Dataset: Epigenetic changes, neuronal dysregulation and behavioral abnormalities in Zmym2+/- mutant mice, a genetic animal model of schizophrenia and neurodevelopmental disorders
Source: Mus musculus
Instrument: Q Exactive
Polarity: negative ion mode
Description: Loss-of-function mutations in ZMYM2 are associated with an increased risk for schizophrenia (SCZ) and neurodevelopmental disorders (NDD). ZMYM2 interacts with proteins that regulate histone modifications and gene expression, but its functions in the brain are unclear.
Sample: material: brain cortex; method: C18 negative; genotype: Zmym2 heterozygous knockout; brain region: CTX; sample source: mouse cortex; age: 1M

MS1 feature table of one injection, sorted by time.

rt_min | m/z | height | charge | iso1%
14.27 | 120.057 | 3.2e5 | - | -
14.27 | 92.025 | 3.0e5 | - | -
14.27 | 90.009 | 2.7e5 | - | -
14.27 | 118.041 | 2.7e5 | - | -
14.27 | 121.052 | 2.6e5 | - | -
14.27 | 107.036 | 1.3e6 | - | -
14.28 | 96.960 | 1.6e6 | - | -
14.28 | 409.235 | 3.0e5 | 1 | 31
14.29 | 395.220 | 2.6e6 | 1 | 23
14.29 | 655.472 | 6.2e5 | 1 | 54
14.29 | 677.454 | 3.8e5 | 1 | 50
14.31 | 131.036 | 6.0e5 | - | -
14.31 | 145.052 | 4.8e5 | - | -
14.31 | 130.041 | 4.5e5 | - | -
14.31 | 109.040 | 3.9e5 | - | -
14.31 | 92.025 | 3.0e5 | - | -
14.31 | 121.052 | 2.7e5 | - | -
14.31 | 133.052 | 2.6e5 | - | -
14.31 | 107.036 | 7.4e5 | - | -
14.31 | 120.057 | 3.0e5 | - | -
14.31 | 329.238 | 2.2e6 | 1 | 9
14.31 | 412.210 | 1.3e6 | - | -
14.31 | 283.243 | 7.2e5 | - | -
14.33 | 106.005 | 1.4e6 | - | -
14.33 | 413.213 | 3.9e5 | - | -
14.33 | 363.209 | 3.0e5 | - | -
14.35 | 83.025 | 7.7e5 | - | -
14.35 | 107.036 | 5.9e5 | - | -
14.35 | 96.960 | 1.2e6 | - | -
14.36 | 138.970 | 3.1e5 | - | -
14.37 | 112.986 | 6.8e5 | - | -
14.38 | 107.036 | 1.0e6 | 1 | 4
14.38 | 83.025 | 9.7e5 | 1 | 3
14.38 | 131.036 | 5.9e5 | - | -
14.38 | 145.052 | 5.2e5 | 1 | 6
14.38 | 133.052 | 3.5e5 | - | -
14.38 | 109.040 | 3.4e5 | - | -
14.38 | 92.025 | 3.0e5 | - | -
14.38 | 132.057 | 2.6e5 | - | -
14.38 | 121.052 | 2.5e5 | - | -
14.40 | 146.011 | 4.4e5 | 1 | 7
14.41 | 131.036 | 8.4e5 | - | -
14.41 | 130.041 | 6.5e5 | - | -
14.41 | 157.052 | 4.1e5 | - | -
14.41 | 120.057 | 3.7e5 | - | -
14.41 | 171.067 | 2.9e5 | - | -
14.41 | 112.986 | 7.5e5 | - | -
14.41 | 133.999 | 6.8e5 | - | -
14.43 | 96.960 | 1.4e6 | - | -
14.44 | 89.024 | 6.4e5 | - | -
14.45 | 122.976 | 1.7e6 | - | -
14.45 | 145.052 | 4.0e5 | - | -
14.45 | 109.041 | 2.9e5 | - | -
14.45 | 131.036 | 2.7e5 | - | -
14.46 | 75.809 | 3.5e5 | - | -
14.47 | 388.210 | 1.9e6 | 1 | 23
14.47 | 106.005 | 1.8e6 | - | -
14.47 | 607.472 | 1.6e6 | 1 | 42
14.47 | 96.960 | 1.4e6 | - | -
14.47 | 134.895 | 1.2e6 | - | -
14.47 | 629.454 | 1.0e6 | 1 | 35
14.49 | 107.036 | 9.0e5 | - | -
14.49 | 146.011 | 5.3e5 | - | -
14.49 | 145.052 | 4.6e5 | - | -
14.49 | 130.041 | 4.3e5 | - | -
14.49 | 131.036 | 3.8e5 | - | -
14.49 | 109.041 | 3.8e5 | - | -
14.49 | 339.209 | 3.6e5 | - | -
14.49 | 132.057 | 3.1e5 | - | -
14.49 | 121.052 | 2.9e5 | - | -
14.49 | 171.067 | 2.9e5 | - | -
14.49 | 133.052 | 2.7e5 | - | -
14.49 | 157.052 | 2.7e5 | - | -
14.49 | 136.891 | 3.6e5 | - | -
14.49 | 361.191 | 2.7e5 | - | -
14.54 | 303.209 | 3.5e5 | - | -
14.54 | 83.025 | 5.6e5 | 1 | 10
14.55 | 107.036 | 2.2e6 | - | -
14.55 | 131.036 | 9.5e5 | - | -
14.55 | 145.052 | 9.1e5 | - | -
14.55 | 130.041 | 6.7e5 | - | -
14.55 | 157.052 | 5.4e5 | - | -
14.55 | 150.991 | 4.5e5 | - | -
14.55 | 118.041 | 3.6e5 | - | -
14.55 | 172.063 | 3.1e5 | - | -
14.55 | 116.025 | 3.0e5 | - | -
14.55 | 186.078 | 3.0e5 | - | -
14.55 | 134.036 | 2.9e5 | - | -
14.57 | 83.025 | 2.4e6 | - | -
14.57 | 107.036 | 2.3e6 | 1 | 4
14.57 | 106.005 | 2.2e6 | - | -
14.57 | 145.052 | 1.2e6 | - | -
14.57 | 107.044 | 1.0e6 | - | -
14.57 | 109.040 | 9.3e5 | - | -
14.57 | 92.025 | 6.8e5 | - | -
14.57 | 133.052 | 5.9e5 | - | -
14.57 | 120.057 | 5.5e5 | - | -
14.57 | 121.052 | 5.3e5 | - | -
14.57 | 157.052 | 5.1e5 | - | -
14.57 | 132.057 | 5.1e5 | - | -
14.57 | 150.991 | 4.8e5 | - | -
14.57 | 118.041 | 4.2e5 | - | -
14.57 | 110.036 | 3.5e5 | - | -
14.57 | 159.067 | 3.1e5 | - | -
14.57 | 91.030 | 3.0e5 | - | -
14.57 | 171.067 | 3.0e5 | - | -
14.57 | 147.067 | 2.9e5 | - | -
14.57 | 163.062 | 2.9e5 | - | -
14.57 | 90.009 | 2.7e5 | - | -
14.59 | 117.929 | 6.4e5 | - | -
14.59 | 138.970 | 4.4e5 | - | -
14.59 | 106.005 | 2.2e6 | - | -
14.59 | 385.236 | 4.4e5 | - | -
14.59 | 149.988 | 2.9e5 | - | -
14.59 | 140.986 | 2.7e5 | - | -
14.60 | 150.991 | 5.4e5 | - | -
14.62 | 117.929 | 6.9e5 | - | -
14.63 | 146.011 | 6.5e5 | - | -
14.63 | 347.220 | 3.2e5 | - | -
14.63 | 149.988 | 3.1e5 | - | -
14.63 | 141.017 | 3.7e5 | - | -
14.64 | 106.005 | 2.1e6 | - | -
14.67 | 112.986 | 6.0e5 | - | -
14.67 | 115.004 | 4.5e5 | - | -
14.67 | 117.019 | 4.4e5 | - | -
14.67 | 96.960 | 1.2e6 | - | -
14.69 | 106.005 | 2.6e6 | - | -
14.70 | 329.248 | 1.5e6 | 1 | 23
14.70 | 96.960 | 1.4e6 | - | -
14.70 | 133.999 | 1.3e6 | - | -
14.70 | 83.025 | 1.2e6 | - | -
14.70 | 110.008 | 1.0e6 | - | -
14.70 | 146.011 | 8.3e5 | - | -
14.70 | 117.929 | 7.8e5 | - | -
14.70 | 89.024 | 6.7e5 | - | -
14.70 | 150.991 | 5.8e5 | - | -
14.70 | 127.001 | 5.7e5 | - | -
14.70 | 150.970 | 5.1e5 | - | -
14.70 | 149.989 | 4.6e5 | - | -
14.70 | 149.988 | 4.5e5 | - | -
14.70 | 121.029 | 3.8e5 | - | -
14.70 | 107.036 | 1.6e6 | - | -
14.70 | 131.036 | 7.8e5 | - | -
14.70 | 141.017 | 7.5e5 | - | -
14.70 | 241.217 | 7.3e5 | 1 | 19
14.70 | 145.052 | 6.3e5 | - | -
14.70 | 138.970 | 6.2e5 | - | -
14.70 | 130.041 | 5.6e5 | - | -
14.70 | 133.052 | 3.9e5 | - | -
14.70 | 109.040 | 3.9e5 | - | -
14.70 | 120.057 | 3.7e5 | - | -
14.70 | 157.052 | 3.6e5 | - | -
14.70 | 132.057 | 3.4e5 | - | -
14.70 | 283.264 | 3.3e5 | - | -
14.70 | 92.025 | 3.1e5 | - | -
14.70 | 121.052 | 3.0e5 | - | -
14.70 | 172.063 | 2.9e5 | - | -
14.70 | 118.041 | 2.9e5 | - | -
14.72 | 117.929 | 8.4e5 | - | -
14.73 | 96.960 | 1.4e6 | - | -
14.73 | 145.052 | 2.9e5 | - | -
14.76 | 131.036 | 5.0e5 | - | -
14.78 | 146.011 | 8.1e5 | - | -
14.78 | 149.988 | 4.1e5 | - | -
14.79 | 134.895 | 3.2e5 | - | -
14.79 | 117.929 | 9.4e5 | - | -
14.79 | 150.991 | 7.6e5 | - | -
14.79 | 138.970 | 7.6e5 | - | -
14.79 | 150.970 | 5.7e5 | - | -
14.79 | 255.233 | 5.5e5 | - | -
14.80 | 149.989 | 4.1e5 | - | -
14.81 | 107.036 | 1.7e6 | - | -
14.81 | 90.009 | 3.3e5 | - | -
14.82 | 117.929 | 7.4e5 | - | -
14.82 | 149.988 | 5.6e5 | - | -
14.82 | 131.036 | 9.9e5 | - | -
14.82 | 130.041 | 6.0e5 | - | -
14.82 | 157.052 | 4.1e5 | 1 | 10
14.82 | 120.057 | 4.1e5 | - | -
14.82 | 132.057 | 3.9e5 | - | -
14.82 | 172.063 | 3.6e5 | - | -
14.82 | 171.067 | 2.9e5 | - | -
14.82 | 116.025 | 2.6e5 | - | -
14.83 | 83.025 | 2.1e6 | 1 | 2
14.83 | 96.960 | 1.2e6 | - | -
14.83 | 110.008 | 1.1e6 | - | -
14.83 | 145.052 | 1.1e6 | 1 | 9
14.83 | 117.929 | 9.0e5 | - | -
14.83 | 133.052 | 7.7e5 | - | -
14.83 | 92.025 | 6.4e5 | - | -
14.83 | 109.040 | 5.3e5 | - | -
14.83 | 121.052 | 5.0e5 | - | -
14.83 | 118.041 | 4.0e5 | - | -
14.83 | 91.030 | 3.2e5 | - | -
14.83 | 122.036 | 2.9e5 | - | -
14.83 | 163.062 | 2.8e5 | - | -
14.83 | 159.067 | 2.8e5 | - | -
14.83 | 110.036 | 2.6e5 | - | -
14.84 | 146.966 | 1.8e6 | - | -
14.84 | 115.004 | 5.4e5 | - | -
14.84 | 87.008 | 3.7e5 | - | -
14.85 | 131.036 | 7.4e5 | - | -
14.85 | 139.015 | 3.2e5 | - | -
14.86 | 110.008 | 1.2e6 | - | -
14.86 | 96.960 | 1.2e6 | - | -
14.87 | 131.036 | 6.6e5 | - | -
14.89 | 96.960 | 8.5e5 | - | -
14.89 | 134.895 | 4.2e5 | - | -
14.90 | 150.991 | 7.5e5 | - | -
14.90 | 149.988 | 4.8e5 | - | -
14.90 | 115.004 | 5.4e5 | - | -
14.91 | 267.233 | 3.9e5 | - | -
14.91 | 107.036 | 1.5e6 | - | -
14.91 | 83.025 | 8.3e5 | - | -
14.91 | 145.052 | 5.0e5 | - | -
14.91 | 133.052 | 4.1e5 | - | -
14.92 | 146.966 | 1.5e6 | - | -
14.93 | 138.971 | 6.5e5 | - | -
14.93 | 329.248 | 6.3e5 | 1 | 23
14.95 | 107.036 | 2.6e6 | - | -
14.95 | 146.966 | 2.1e6 | - | -
14.95 | 83.025 | 1.5e6 | 1 | 3
14.95 | 145.052 | 8.9e5 | - | -
14.95 | 150.991 | 8.6e5 | 1 | 6
14.95 | 149.988 | 6.6e5 | - | -
14.95 | 130.041 | 4.5e5 | - | -
14.95 | 92.025 | 4.1e5 | - | -
14.95 | 121.052 | 4.0e5 | - | -
14.95 | 90.009 | 3.4e5 | - | -
14.95 | 157.052 | 3.4e5 | - | -
14.95 | 118.041 | 3.3e5 | - | -
14.95 | 120.057 | 3.1e5 | - | -
14.95 | 132.057 | 2.9e5 | - | -
14.95 | 172.063 | 2.9e5 | - | -
14.95 | 171.067 | 2.6e5 | - | -
14.95 | 163.062 | 2.5e5 | - | -
14.95 | 133.052 | 5.3e5 | - | -
14.95 | 109.040 | 2.7e5 | - | -
14.96 | 134.894 | 8.9e5 | - | -
14.96 | 96.960 | 1.1e6 | - | -
14.96 | 117.929 | 9.8e5 | 1 | 7
14.96 | 150.970 | 9.4e5 | - | -
14.96 | 138.970 | 8.8e5 | - | -
14.96 | 115.004 | 6.9e5 | - | -
14.96 | 224.971 | 5.3e5 | - | -
14.96 | 136.891 | 3.1e5 | - | -
14.97 | 107.036 | 2.0e6 | - | -
14.99 | 83.025 | 1.6e6 | - | -
14.99 | 145.052 | 1.2e6 | - | -
14.99 | 131.036 | 1.2e6 | - | -
14.99 | 107.044 | 1.0e6 | - | -
14.99 | 133.052 | 8.0e5 | - | -
14.99 | 117.929 | 7.5e5 | - | -
14.99 | 157.052 | 5.1e5 | - | -
14.99 | 90.009 | 5.1e5 | - | -
14.99 | 121.052 | 4.4e5 | - | -
14.99 | 118.041 | 4.2e5 | - | -
14.99 | 132.057 | 4.2e5 | - | -
14.99 | 109.040 | 4.1e5 | - | -
14.99 | 116.025 | 3.1e5 | - | -
14.99 | 186.078 | 3.0e5 | - | -
14.99 | 163.062 | 2.7e5 | - | -
14.99 | 171.067 | 2.6e5 | - | -
14.99 | 134.036 | 2.6e5 | - | -
14.99 | 91.030 | 2.5e5 | - | -
15.03 | 107.036 | 2.6e6 | - | -
15.03 | 131.036 | 8.1e5 | - | -
15.03 | 145.052 | 7.2e5 | - | -
15.03 | 130.041 | 4.2e5 | - | -
15.03 | 92.025 | 3.8e5 | - | -
15.03 | 157.052 | 2.9e5 | - | -
15.04 | 110.007 | 1.4e6 | - | -
15.04 | 150.991 | 1.0e6 | - | -
15.04 | 138.970 | 7.3e5 | - | -
15.05 | 131.036 | 1.3e6 | - | -
15.05 | 134.895 | 9.6e5 | - | -
15.05 | 107.044 | 8.2e5 | - | -
15.05 | 133.052 | 6.0e5 | - | -
15.05 | 90.010 | 5.3e5 | - | -
15.05 | 130.041 | 4.9e5 | - | -
15.05 | 92.025 | 4.8e5 | - | -
15.05 | 157.052 | 4.2e5 | - | -
15.05 | 121.052 | 3.9e5 | - | -
15.05 | 172.063 | 3.9e5 | - | -
15.05 | 120.057 | 3.6e5 | - | -
15.05 | 116.025 | 3.1e5 | - | -
15.05 | 132.057 | 2.9e5 | - | -
15.05 | 118.041 | 2.8e5 | - | -
15.05 | 122.036 | 2.7e5 | - | -
15.05 | 163.062 | 2.5e5 | - | -
15.07 | 110.007 | 1.5e6 | - | -
15.07 | 115.004 | 6.8e5 | - | -
15.07 | 377.272 | 3.3e5 | - | -
15.07 | 149.989 | 5.1e5 | - | -
15.08 | 79.957 | 2.6e5 | - | -
15.09 | 149.988 | 6.1e5 | - | -
15.11 | 107.036 | 1.7e6 | - | -
15.11 | 131.036 | 6.3e5 | - | -
15.11 | 83.025 | 5.7e5 | - | -
15.11 | 145.052 | 4.6e5 | - | -
15.11 | 146.966 | 2.0e6 | - | -
15.11 | 110.007 | 1.7e6 | - | -
15.11 | 138.970 | 1.1e6 | - | -
15.11 | 150.970 | 9.8e5 | - | -
15.11 | 149.988 | 8.8e5 | - | -
15.11 | 149.988 | 8.1e5 | - | -
15.11 | 226.986 | 4.5e5 | - | -
15.11 | 136.999 | 3.1e5 | - | -
15.11 | 109.001 | 2.9e5 | - | -
15.11 | 110.001 | 2.8e5 | - | -
15.13 | 117.929 | 8.2e5 | - | -
15.13 | 134.976 | 3.0e5 | - | -
15.14 | 107.036 | 2.4e6 | 1 | 5
15.14 | 107.044 | 9.0e5 | - | -
15.14 | 145.052 | 8.6e5 | - | -
15.14 | 83.025 | 8.1e5 | - | -
15.14 | 133.052 | 5.6e5 | - | -
15.14 | 118.041 | 3.7e5 | - | -
15.15 | 120.057 | 2.9e5 | - | -
15.15 | 92.025 | 2.7e5 | - | -
15.16 | 146.966 | 1.6e6 | - | -
15.16 | 107.036 | 1.4e6 | - | -
15.16 | 150.991 | 1.2e6 | - | -
15.16 | 121.052 | 3.9e5 | - | -
15.16 | 171.067 | 3.2e5 | - | -
15.16 | 213.089 | 2.7e5 | - | -
15.16 | 130.041 | 5.0e5 | - | -
15.16 | 157.052 | 4.8e5 | - | -
15.16 | 172.063 | 4.1e5 | - | -
15.16 | 131.036 | 1.1e6 | - | -
15.16 | 117.929 | 7.7e5 | - | -
15.18 | 110.008 | 1.6e6 | - | -
15.18 | 109.001 | 2.8e5 | - | -
15.18 | 146.966 | 1.3e6 | - | -
15.18 | 117.929 | 7.1e5 | - | -
15.18 | 83.025 | 6.8e5 | - | -
15.18 | 145.052 | 6.4e5 | - | -
15.18 | 133.052 | 4.2e5 | - | -
15.22 | 110.008 | 1.5e6 | - | -
15.22 | 134.895 | 9.2e5 | - | -
15.22 | 83.025 | 7.5e5 | - | -
15.22 | 145.052 | 5.6e5 | - | -
15.22 | 131.036 | 5.3e5 | - | -
15.22 | 133.052 | 4.0e5 | - | -
15.23 | 149.989 | 8.8e5 | - | -
15.23 | 149.976 | 3.4e5 | - | -
15.25 | 146.966 | 1.4e6 | - | -
15.26 | 109.000 | 3.0e5 | - | -
15.27 | 110.008 | 1.8e6 | - | -
15.27 | 134.895 | 1.1e6 | - | -
15.27 | 212.075 | 2.6e6 | 1 | 9
15.27 | 146.011 | 1.6e6 | - | -
15.27 | 131.036 | 1.0e6 | - | -
15.27 | 157.052 | 4.5e5 | - | -
15.27 | 172.063 | 3.8e5 | - | -
15.27 | 136.891 | 3.6e5 | - | -
15.27 | 171.067 | 3.0e5 | - | -
15.28 | 133.999 | 2.0e6 | - | -
15.28 | 149.988 | 9.0e5 | - | -
15.28 | 117.929 | 7.1e5 | - | -
15.29 | 146.011 | 1.6e6 | - | -
15.30 | 212.075 | 1.4e6 | - | -
15.32 | 110.008 | 2.1e6 | - | -
15.32 | 190.965 | 1.3e6 | - | -
15.32 | 149.988 | 1.2e6 | - | -
15.32 | 149.989 | 9.8e5 | - | -
15.32 | 117.929 | 7.2e5 | - | -
15.32 | 331.264 | 4.8e5 | 1 | 23
15.32 | 109.001 | 3.8e5 | - | -
15.32 | 79.957 | 3.0e5 | - | -
15.33 | 133.999 | 2.2e6 | - | -
15.33 | 146.011 | 2.1e6 | - | -
15.33 | 146.966 | 1.5e6 | - | -
15.33 | 131.036 | 1.4e6 | - | -
15.33 | 83.025 | 1.4e6 | - | -
15.33 | 145.052 | 1.3e6 | - | -
15.33 | 210.991 | 9.9e5 | - | -
15.33 | 133.052 | 9.8e5 | - | -
15.33 | 121.052 | 5.8e5 | - | -
15.33 | 172.063 | 5.6e5 | - | -
15.33 | 90.009 | 3.9e5 | - | -
15.33 | 163.062 | 3.6e5 | - | -
15.33 | 116.025 | 3.3e5 | - | -
15.34 | 150.013 | 3.9e5 | - | -
15.34 | 150.012 | 3.1e5 | - | -
15.35 | 131.036 | 8.6e5 | - | -
15.36 | 149.975 | 3.3e5 | - | -
15.37 | 131.036 | 2.4e6 | - | -
15.37 | 83.025 | 1.2e6 | - | -
15.37 | 145.052 | 1.1e6 | - | -
15.37 | 212.075 | 1.0e6 | - | -
15.37 | 107.044 | 8.0e5 | - | -
15.37 | 92.025 | 8.0e5 | - | -
15.37 | 117.020 | 7.9e5 | - | -
15.37 | 133.052 | 6.5e5 | - | -
15.37 | 157.052 | 6.2e5 | - | -
15.37 | 130.041 | 6.1e5 | - | -
15.37 | 172.063 | 5.4e5 | - | -
15.37 | 121.052 | 4.9e5 | - | -
15.37 | 108.020 | 4.2e5 | - | -
